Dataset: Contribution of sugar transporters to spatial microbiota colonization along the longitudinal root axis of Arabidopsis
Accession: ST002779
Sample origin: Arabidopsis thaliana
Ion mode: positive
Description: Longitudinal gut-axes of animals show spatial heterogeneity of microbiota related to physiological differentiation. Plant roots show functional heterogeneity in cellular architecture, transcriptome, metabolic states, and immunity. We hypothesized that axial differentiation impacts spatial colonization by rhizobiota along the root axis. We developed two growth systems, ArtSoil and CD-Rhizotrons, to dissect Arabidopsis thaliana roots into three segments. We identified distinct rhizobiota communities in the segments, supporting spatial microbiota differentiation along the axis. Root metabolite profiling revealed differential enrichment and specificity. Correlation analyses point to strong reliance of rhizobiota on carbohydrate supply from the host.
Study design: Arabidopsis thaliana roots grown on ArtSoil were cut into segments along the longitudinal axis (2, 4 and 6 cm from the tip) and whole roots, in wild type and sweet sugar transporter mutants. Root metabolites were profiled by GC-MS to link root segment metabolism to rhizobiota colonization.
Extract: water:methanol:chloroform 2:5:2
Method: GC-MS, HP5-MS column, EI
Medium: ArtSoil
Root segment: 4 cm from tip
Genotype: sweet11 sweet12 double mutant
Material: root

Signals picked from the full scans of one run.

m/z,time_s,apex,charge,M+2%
87.0,483,2.2e3,-,-
105.0,483,2.4e3,-,-
221.0,485,1.0e3,-,-
98.0,485,1.6e3,-,-
212.0,485,1.3e3,-,-
227.1,486,4.9e3,1,12
217.0,486,2.2e3,-,-
210.9,486,2.5e3,-,-
159.1,487,1.7e3,-,-
108.0,488,1.7e3,-,-
111.0,488,2.5e3,-,-
157.0,488,1.7e3,-,-
68.0,489,1.1e3,-,-
110.0,489,5.3e3,-,-
379.1,489,3.8e3,1,-
224.0,489,1.5e3,-,-
180.0,489,5.8e3,1,-
322.0,489,2.3e3,1,-
82.0,489,1.2e3,-,-
267.0,490,2.9e3,1,13
193.0,490,2.0e3,1,-
285.0,490,1.4e3,-,-
74.0,490,8.1e3,-,-
248.9,490,6.1e3,1,-
250.9,490,2.7e3,-,-
205.0,490,1.9e3,-,-
116.0,490,1.5e3,-,-
353.1,490,1.3e3,1,-
141.0,490,1.2e3,-,-
279.0,490,1.1e3,-,-
176.9,490,1.1e3,-,-
373.1,490,1.0e3,-,-
146.1,490,7.2e3,-,-
87.0,490,4.3e3,-,-
117.0,490,4.0e3,-,-
132.0,490,3.8e3,-,-
204.0,490,2.7e3,-,-
64.0,490,1.7e3,-,-
113.0,490,1.2e3,-,-
100.0,490,5.1e3,-,-
186.1,490,3.7e3,1,-
114.0,490,1.9e3,-,-
157.0,490,1.8e3,-,-
135.0,491,4.4e3,-,-
176.0,492,1.5e3,-,-
86.0,492,2.0e3,-,-
145.0,492,1.1e3,-,-
155.0,492,3.5e3,-,-
209.0,493,2.4e3,1,12
95.9,493,2.2e3,-,-
181.0,493,1.2e3,-,-
259.0,493,1.5e3,-,-
221.1,494,2.1e3,-,-
157.0,495,1.4e3,-,-
144.0,495,1.6e3,-,-
248.0,496,2.2e3,-,-
191.1,497,5.7e3,1,-
88.0,497,4.0e3,-,-
145.0,497,2.9e3,-,-
235.0,497,1.7e3,1,-
102.0,497,1.6e3,-,-
217.0,497,1.0e3,-,-
89.0,497,3.6e3,-,-
115.0,497,3.3e3,-,-
205.1,497,2.6e3,1,-
61.0,497,2.4e3,-,-
106.0,497,6.2e3,-,-
100.1,497,4.9e3,-,-
95.0,497,2.8e3,-,-
128.0,497,1.7e3,-,-
68.0,497,1.1e3,-,-
265.0,498,1.5e3,-,-
151.0,498,1.0e3,-,-
201.1,498,1.0e3,-,-
211.0,498,1.3e3,-,-
97.9,499,1.7e3,-,-
231.0,499,1.3e3,-,-
194.0,500,5.5e3,1,10
89.3,500,1.6e3,-,-
193.0,500,1.9e3,-,-
189.0,500,1.6e3,-,-
89.8,500,1.4e3,-,-
241.0,500,3.7e3,-,-
242.0,500,2.2e3,-,-
225.0,500,1.3e3,-,-
316.0,500,1.0e3,-,-
336.0,500,6.2e3,1,12
227.0,500,1.8e3,-,-
210.9,500,1.5e3,1,-
84.0,500,1.1e3,-,-
144.0,502,1.9e3,-,-
217.0,503,4.0e3,1,12
209.0,505,1.8e3,1,-
91.0,506,3.4e3,-,-
191.1,506,2.3e3,-,-
65.0,506,1.8e3,-,-
119.0,506,1.9e3,-,-
113.0,507,2.5e3,-,-
158.0,507,2.0e3,-,-
114.0,507,1.9e3,-,-
100.0,507,4.0e3,-,-
144.0,507,3.5e3,-,-
146.1,507,3.2e3,-,-
115.0,507,2.9e3,-,-
234.0,507,1.9e3,1,-
219.0,507,2.5e3,1,-
159.0,507,2.0e3,-,-
85.1,507,4.8e3,-,-
71.0,507,3.8e3,-,-
99.0,508,2.0e3,-,-
84.0,508,1.8e3,-,-
141.0,508,1.2e3,-,-
109.0,508,1.4e3,-,-
129.0,508,6.1e3,-,-
145.0,508,3.3e3,-,-
157.0,508,2.2e3,-,-
66.9,508,2.1e3,-,-
173.0,508,1.3e3,-,-
314.0,509,1.5e3,1,-
302.0,509,1.2e3,-,-
136.0,509,1.2e3,-,-
98.0,510,3.3e3,-,-
125.0,510,2.2e3,-,-
70.0,510,3.4e3,-,-
171.1,510,3.5e3,-,-
211.1,510,2.8e3,1,11
205.0,510,1.3e3,-,-
265.0,510,1.2e3,-,-
112.0,511,1.1e3,-,-
186.1,511,2.5e3,1,12
82.0,512,1.0e3,-,-
165.0,512,1.6e3,-,-
143.0,512,1.7e3,-,-
83.1,513,1.0e3,-,-
101.0,514,2.9e3,-,-
114.0,514,2.6e3,-,-
102.0,514,1.8e3,-,-
133.0,514,7.1e3,-,-
262.1,514,4.9e3,1,13
188.0,514,1.7e3,-,-
172.1,515,1.9e3,-,-
158.0,515,1.0e3,-,-
259.0,515,4.5e3,1,16
189.1,515,2.2e3,-,-
144.0,515,1.4e3,-,-
128.1,515,2.5e3,-,-
360.0,515,1.0e3,1,-
271.0,515,1.5e3,-,-
180.0,515,2.5e3,-,-
201.1,517,2.0e3,1,-
142.0,517,1.1e3,-,-
232.1,518,2.7e3,1,17
260.0,518,1.6e3,-,-
258.1,518,1.7e3,1,-
155.1,519,2.3e3,-,-
128.1,519,4.8e3,-,-
156.0,519,4.0e3,-,-
99.1,519,2.6e3,-,-
98.0,519,1.9e3,-,-
126.0,519,6.6e3,-,-
173.1,519,5.7e3,-,-
84.1,519,3.4e3,-,-
97.0,519,2.6e3,-,-
82.0,519,1.8e3,-,-
101.0,519,5.7e3,-,-
217.1,519,4.5e3,-,-
293.1,519,3.1e3,-,-
112.0,519,1.7e3,-,-
174.0,519,1.3e3,-,-
294.1,519,1.1e3,-,-
70.0,520,6.9e3,-,-
175.0,520,6.9e3,-,-
373.1,520,6.9e3,1,20
175.9,520,5.3e3,-,-
91.0,520,5.2e3,-,-
113.0,520,5.0e3,-,-
102.0,520,4.7e3,-,-
139.0,520,3.6e3,-,-
159.0,520,3.2e3,-,-
108.9,520,2.9e3,-,-
143.0,520,2.7e3,-,-
88.0,520,2.5e3,-,-
96.0,520,2.4e3,-,-
83.0,520,2.0e3,-,-
94.9,520,1.9e3,-,-
162.0,520,1.6e3,-,-
156.9,520,1.2e3,-,-
160.9,520,5.4e3,-,-
224.0,520,3.8e3,-,-
106.0,520,3.7e3,-,-
89.8,520,3.4e3,-,-
387.1,520,3.2e3,1,27
237.0,520,3.1e3,-,-
252.0,520,2.4e3,-,-
359.0,520,2.3e3,1,25
295.0,520,1.9e3,-,-
281.0,520,1.7e3,-,-
311.0,520,1.7e3,-,-
215.0,520,1.4e3,1,-
171.0,520,1.2e3,-,-
187.0,520,1.1e3,-,-
237.9,520,1.0e3,-,-
297.1,520,5.0e3,-,-
92.9,520,2.3e3,-,-
296.2,520,1.8e3,-,-
92.0,520,1.5e3,-,-
111.0,520,1.2e3,-,-
280.1,521,1.7e3,-,-
108.0,521,1.7e3,-,-
265.0,521,1.3e3,-,-
224.0,522,3.7e3,-,-
238.1,522,2.5e3,-,-
217.0,522,1.5e3,-,-
247.0,522,1.1e3,-,-
254.0,522,3.1e3,-,-
175.0,523,2.7e3,-,-
286.1,523,4.1e3,1,13
144.0,523,5.7e3,-,-
71.1,524,3.5e3,-,-
85.0,524,3.3e3,-,-
142.0,524,2.2e3,-,-
172.0,524,1.6e3,-,-
157.0,524,1.1e3,-,-
116.0,524,6.5e3,-,-
145.0,524,2.2e3,-,-
61.0,524,2.2e3,-,-
99.0,524,2.2e3,-,-
136.9,525,2.3e3,1,23
108.9,525,1.1e3,-,-
120.9,525,1.4e3,-,-
181.0,526,8.4e3,1,-
155.0,526,6.9e3,-,-
163.0,526,2.9e3,1,-
164.9,526,1.1e3,-,-
171.0,526,8.0e3,-,-
228.0,527,2.0e3,-,-
211.1,527,5.8e3,1,6
83.0,527,2.4e3,-,-
68.0,527,2.3e3,-,-
195.0,527,1.7e3,-,-
280.1,527,1.5e3,-,-
236.0,527,1.2e3,-,-
265.0,527,2.6e3,1,-
252.0,527,1.1e3,-,-
185.0,528,1.4e3,-,-
152.9,528,1.3e3,-,-
266.9,528,1.3e3,1,-
341.0,528,2.7e3,-,-
341.9,528,1.1e3,-,-
429.0,528,1.6e3,1,22
146.0,529,1.3e3,-,-
231.0,529,6.4e3,1,14
136.0,530,3.8e3,-,-
180.0,530,6.5e3,-,-
106.0,530,3.1e3,-,-
180.9,530,1.5e3,-,-
173.0,532,2.3e3,-,-
129.0,532,3.2e3,-,-
146.1,532,5.5e3,-,-
132.0,532,3.5e3,-,-
116.0,532,1.5e3,-,-
266.9,532,1.1e3,-,-
218.1,532,8.1e3,-,-
220.1,532,2.4e3,-,-
100.9,532,1.8e3,-,-
221.0,532,1.5e3,1,-
210.9,532,1.3e3,1,23
204.0,532,1.2e3,-,-
248.0,532,1.2e3,-,-
100.0,532,3.4e3,-,-
232.1,532,1.8e3,-,-
183.0,534,1.4e3,-,-
102.0,534,1.8e3,-,-
341.0,536,3.6e3,-,-
429.0,536,1.6e3,-,-
341.9,536,1.4e3,-,-
342.9,536,1.1e3,1,-
160.0,536,2.1e3,1,13
156.1,536,2.8e3,-,-
85.0,536,2.5e3,-,-
84.0,537,1.4e3,-,-
185.0,540,1.3e3,-,-
201.0,540,1.2e3,-,-
117.0,540,5.8e3,-,-
203.1,540,1.6e3,-,-
112.0,540,1.9e3,-,-
162.0,540,1.6e3,-,-
256.0,540,1.5e3,1,-
217.0,541,1.4e3,-,-
86.0,541,6.1e3,-,-
100.0,541,3.7e3,-,-
276.1,541,3.6e3,-,-
277.0,541,1.5e3,-,-
101.9,541,1.0e3,-,-
133.0,542,5.1e3,-,-
145.0,542,1.0e3,-,-
173.0,542,3.3e3,-,-
150.0,542,1.8e3,-,-
61.0,542,1.4e3,-,-
172.0,542,5.5e3,-,-
129.0,542,3.4e3,-,-
116.0,542,2.5e3,-,-
218.0,542,2.0e3,1,-
111.0,543,1.9e3,-,-
113.0,543,1.5e3,-,-
183.0,543,6.3e3,-,-
156.1,543,2.5e3,-,-
109.0,543,2.3e3,-,-
168.9,543,1.2e3,-,-
139.0,543,1.2e3,-,-
98.0,545,1.6e3,-,-
175.0,545,1.3e3,-,-
250.9,546,1.9e3,1,-
154.9,546,1.2e3,-,-
207.0,546,6.4e3,1,18
191.0,546,2.6e3,-,-
310.9,546,2.5e3,1,23
345.0,546,2.2e3,1,-
266.9,546,2.2e3,-,-
192.9,546,1.6e3,-,-
248.9,546,1.5e3,1,-
413.0,546,1.5e3,-,-
163.0,546,1.2e3,-,-
252.9,546,1.2e3,-,-
116.0,547,4.2e3,-,-
240.0,547,1.8e3,1,-
101.0,547,1.8e3,-,-
144.0,547,1.8e3,-,-
84.0,548,1.6e3,-,-
71.1,548,6.0e3,-,-
85.1,548,4.9e3,-,-
83.0,548,1.9e3,-,-
113.0,549,3.7e3,1,-
203.0,549,2.2e3,-,-
239.0,549,1.8e3,-,-
201.0,549,1.5e3,-,-
99.0,549,1.4e3,-,-
155.1,549,1.3e3,-,-
185.0,549,2.1e3,-,-
151.0,549,1.1e3,-,-
254.1,549,4.6e3,1,18
136.0,550,1.5e3,-,-
180.0,550,3.1e3,1,10
129.0,552,2.6e3,-,-
98.0,552,1.2e3,-,-
183.0,553,2.3e3,-,-
71.1,554,2.1e3,-,-
85.0,554,1.6e3,-,-
170.0,555,1.0e3,-,-
129.0,556,2.3e3,-,-
144.0,556,2.1e3,-,-
179.0,556,2.2e3,-,-
201.9,556,1.4e3,-,-
227.1,556,5.7e3,1,8
185.9,556,1.2e3,-,-
189.0,557,6.3e3,1,21
292.1,557,4.7e3,1,19
205.0,557,2.2e3,-,-
102.0,557,2.2e3,-,-
217.0,557,1.2e3,-,-
103.0,558,6.3e3,-,-
117.0,558,6.9e3,-,-
101.0,558,5.2e3,-,-
116.0,558,4.8e3,-,-
119.0,558,2.2e3,-,-
183.0,558,1.3e3,-,-
89.0,558,1.7e3,-,-
340.9,558,1.8e3,1,-
95.0,558,1.7e3,-,-
222.0,559,2.3e3,1,-
199.0,559,1.2e3,-,-
86.0,560,3.1e3,-,-
285.1,560,7.2e3,1,10
174.0,560,3.7e3,-,-
100.0,560,3.2e3,-,-
227.0,560,1.6e3,-,-
172.0,560,1.3e3,-,-
160.0,560,1.1e3,-,-
175.0,560,1.1e3,-,-
255.1,561,4.7e3,-,-
256.0,561,4.3e3,-,-
99.0,561,4.1e3,-,-
113.0,561,2.4e3,-,-
257.0,561,1.7e3,-,-
245.0,563,7.8e3,1,12
143.0,563,1.6e3,-,-
146.0,563,1.2e3,-,-
340.9,564,1.0e3,-,-
312.0,564,1.1e3,-,-
103.0,565,5.4e3,-,-
205.0,565,1.2e3,-,-
191.0,565,1.9e3,-,-
88.0,566,1.3e3,-,-
240.0,566,1.1e3,-,-
91.0,566,2.3e3,-,-
93.0,566,1.6e3,-,-
193.0,567,1.0e3,-,-
268.9,567,1.1e3,-,-
281.0,567,6.8e3,1,24
355.1,567,5.5e3,1,26
